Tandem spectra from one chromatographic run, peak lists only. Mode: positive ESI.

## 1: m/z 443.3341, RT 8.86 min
151.053 5, 165.003 4, 193.946 5, 198.940 3, 240.133 3, 255.084 3, 256.153 4, 257.032 5, 269.022 4, 290.895 3, 308.886 5, 312.332 3, 330.876 4, 332.887 3, 344.989 3, 361.821 4, 378.370 5, 388.901 4, 393.270 3, 394.845 4, 399.766 4, 401.998 3, 402.044 7, 403.184 11, 403.655 3, 406.857 3, 407.368 3, 410.872 6, 415.232 4, 415.902 4, 420.343 4, 421.192 3, 424.269 4, 429.244 4, 440.260 3, 443.332 100

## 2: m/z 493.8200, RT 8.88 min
86.095 3, 195.148 3, 227.123 3, 250.165 3, 252.151 5, 274.871 3, 279.025 4, 281.688 5, 301.959 3, 314.129 4, 315.195 5, 323.848 5, 336.885 3, 345.199 3, 355.218 3, 364.338 4, 366.087 3, 367.358 4, 370.216 3, 372.174 4, 376.856 3, 405.329 6, 407.842 3, 413.326 4, 430.304 4, 435.198 3, 446.314 3, 446.504 4, 453.351 6, 469.317 3, 471.326 4, 479.818 5, 479.991 3, 480.315 4, 486.329 3, 493.818 100

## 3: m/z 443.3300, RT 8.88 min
247.032 6, 248.102 7, 274.891 6, 282.890 6, 288.887 7, 298.005 6, 300.862 6, 309.130 7, 310.835 6, 316.878 4, 325.318 16, 334.875 6, 342.836 4, 345.399 4, 376.990 11, 379.080 7, 381.878 10, 386.833 7, 399.194 8, 402.887 11, 403.181 12, 406.327 5, 417.879 12, 419.937 11, 424.899 5, 426.831 12, 443.333 100

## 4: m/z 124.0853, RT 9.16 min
109.035 5, 115.964 7, 120.979 3, 124.086 100

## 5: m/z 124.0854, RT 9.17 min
82.064 4, 84.956 9, 110.990 5, 124.085 100

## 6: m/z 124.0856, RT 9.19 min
84.960 9, 88.020 5, 115.927 4, 124.087 100

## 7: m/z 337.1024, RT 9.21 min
164.917 8, 228.859 10, 270.921 9, 272.897 7, 276.906 7, 280.992 7, 288.998 5, 294.919 10, 299.901 19, 308.904 10, 311.087 6, 312.940 8, 316.834 5, 327.881 11, 333.074 9, 337.103 100

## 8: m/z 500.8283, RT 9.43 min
192.945 4, 246.152 3, 249.069 3, 249.153 3, 264.163 4, 270.087 3, 289.682 3, 290.220 3, 293.691 3, 295.191 3, 301.319 5, 312.697 3, 314.042 4, 314.173 3, 317.193 3, 317.703 3, 319.695 3, 329.874 4, 330.698 6, 334.807 3, 336.682 4, 336.830 3, 343.165 3, 344.207 3, 345.256 4, 356.365 3, 387.258 3, 395.338 4, 398.815 3, 430.731 3, 430.788 3, 438.328 4, 444.294 7, 451.837 5, 489.697 4, 500.829 100

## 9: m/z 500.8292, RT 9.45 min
200.976 4, 201.093 5, 230.257 4, 263.145 4, 276.885 5, 283.062 5, 283.169 5, 301.332 4, 305.159 5, 317.913 5, 326.810 6, 333.800 5, 337.224 7, 350.868 5, 359.199 4, 368.873 4, 373.677 4, 374.248 7, 383.988 5, 385.828 8, 390.812 4, 402.780 4, 422.861 5, 428.806 7, 433.221 4, 433.981 4, 450.319 5, 451.887 6, 452.773 5, 465.236 6, 477.769 4, 484.780 5, 486.832 8, 487.769 4, 490.272 5, 500.826 100

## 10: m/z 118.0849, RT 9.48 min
116.956 7, 117.110 6, 117.958 19, 118.084 100

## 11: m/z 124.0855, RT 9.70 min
84.958 12, 100.022 3, 124.085 100

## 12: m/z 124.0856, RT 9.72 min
84.962 8, 110.033 4, 116.970 2, 118.036 4, 120.979 3, 124.085 100

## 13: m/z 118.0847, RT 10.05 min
76.933 9, 118.085 100

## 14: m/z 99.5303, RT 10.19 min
88.004 100, 97.009 93

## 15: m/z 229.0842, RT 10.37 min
118.967 4, 134.073 5, 145.952 4, 155.087 7, 159.043 5, 163.945 7, 163.966 5, 174.931 8, 175.041 8, 175.964 8, 181.976 8, 183.077 4, 184.083 10, 186.063 4, 186.946 5, 187.014 7, 187.039 14, 211.944 6, 213.054 5, 213.096 3, 214.059 11, 219.788 5, 226.844 4, 227.058 10, 229.083 100

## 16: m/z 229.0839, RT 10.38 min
115.057 6, 117.966 8, 129.055 7, 134.013 10, 134.879 4, 136.975 8, 143.057 6, 145.957 5, 163.053 7, 163.932 7, 163.961 6, 175.036 5, 183.082 5, 186.132 7, 186.957 5, 186.980 16, 187.033 10, 189.134 5, 200.047 5, 200.940 6, 204.963 7, 206.915 6, 208.139 6, 213.052 4, 214.062 3, 227.080 5, 229.083 100

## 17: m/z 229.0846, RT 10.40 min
129.966 4, 137.063 8, 141.125 6, 142.070 5, 143.049 5, 143.976 7, 144.989 5, 147.051 5, 163.964 13, 164.966 4, 175.009 4, 175.035 11, 184.071 7, 185.062 5, 186.975 16, 187.040 6, 187.946 5, 193.061 6, 204.996 9, 211.078 3, 213.058 6, 214.065 5, 229.085 100

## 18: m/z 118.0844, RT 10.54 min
76.923 2, 95.944 3, 106.016 3, 118.085 100

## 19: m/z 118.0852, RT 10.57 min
94.943 4, 118.086 100

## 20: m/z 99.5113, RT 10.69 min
80.022 84, 88.003 80, 89.003 100, 97.005 69, 97.028 58

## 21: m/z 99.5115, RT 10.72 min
87.001 44, 88.002 100, 97.009 65

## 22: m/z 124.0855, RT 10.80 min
83.045 2, 84.959 4, 100.024 2, 109.030 3, 124.085 100

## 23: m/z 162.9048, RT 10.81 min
100.955 10, 102.968 30, 110.012 24, 116.961 14, 117.978 43, 119.973 18, 122.081 16, 123.065 14, 123.091 15, 127.969 13, 128.960 8, 134.974 12, 135.967 25, 135.987 13, 136.077 12, 143.955 30, 143.996 16, 146.987 11, 148.084 8, 153.915 20, 160.048 21, 160.962 14, 162.907 100

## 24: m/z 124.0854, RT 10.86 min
83.055 1, 84.958 3, 115.969 2, 124.085 100

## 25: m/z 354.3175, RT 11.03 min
75.026 11, 81.033 9, 117.049 9, 123.116 7, 131.089 6, 147.081 11, 191.906 8, 248.853 10, 256.968 7, 261.931 5, 273.118 18, 273.196 9, 276.927 7, 286.898 8, 288.895 7, 290.929 15, 308.846 15, 313.290 13, 314.845 6, 330.129 14, 330.878 9, 331.299 72, 331.693 11, 331.931 6, 332.308 9, 337.799 10, 338.865 7, 350.908 13, 354.313 100

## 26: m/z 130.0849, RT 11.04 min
83.996 51, 88.004 44, 97.012 93, 109.028 20, 111.019 55, 118.966 100, 119.008 58, 119.056 51, 126.966 45, 130.084 78

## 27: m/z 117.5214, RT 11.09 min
94.942 100, 112.947 100, 115.963 100

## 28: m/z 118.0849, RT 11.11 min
78.931 4, 110.129 8, 118.086 100

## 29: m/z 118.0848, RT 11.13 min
76.934 11, 94.944 5, 113.959 4, 118.085 100

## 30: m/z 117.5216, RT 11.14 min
76.931 85, 94.939 100, 96.009 48

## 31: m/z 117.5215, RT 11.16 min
74.933 64, 93.946 100, 104.057 97, 112.956 74

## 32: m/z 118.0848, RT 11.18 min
75.948 3, 85.943 8, 92.948 6, 94.943 5, 112.951 4, 115.959 10, 118.085 100

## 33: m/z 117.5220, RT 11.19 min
76.931 100, 93.945 64, 112.953 79

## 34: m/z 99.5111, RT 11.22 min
88.006 23, 92.003 20, 92.944 14, 96.994 17, 97.011 100, 98.009 18

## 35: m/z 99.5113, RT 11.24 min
88.005 100, 96.998 78

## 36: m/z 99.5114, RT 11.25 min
94.706 22, 96.022 16, 96.984 13, 97.009 100, 97.149 12, 99.513 38

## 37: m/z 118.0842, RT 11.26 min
75.934 6, 97.013 10, 104.936 5, 118.084 100

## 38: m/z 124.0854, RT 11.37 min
77.039 1, 116.974 1, 120.037 1, 124.085 100

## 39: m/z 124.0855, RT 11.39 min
115.962 2, 116.965 2, 124.085 100

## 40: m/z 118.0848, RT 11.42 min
104.932 3, 112.972 7, 118.084 100

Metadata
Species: Citrus sinensis
Mass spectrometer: maXis 4G
Study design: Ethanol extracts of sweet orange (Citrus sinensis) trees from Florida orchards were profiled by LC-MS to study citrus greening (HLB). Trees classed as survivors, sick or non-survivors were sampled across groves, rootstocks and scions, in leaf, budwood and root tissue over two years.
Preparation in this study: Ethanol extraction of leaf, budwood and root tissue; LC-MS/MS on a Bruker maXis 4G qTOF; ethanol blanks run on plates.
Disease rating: 3
Strain: Temple scion
Setting: orchard grove
Genotype: rootstock Cleopatra Mandarin
Extract: ethanol
Material: Roots
Study: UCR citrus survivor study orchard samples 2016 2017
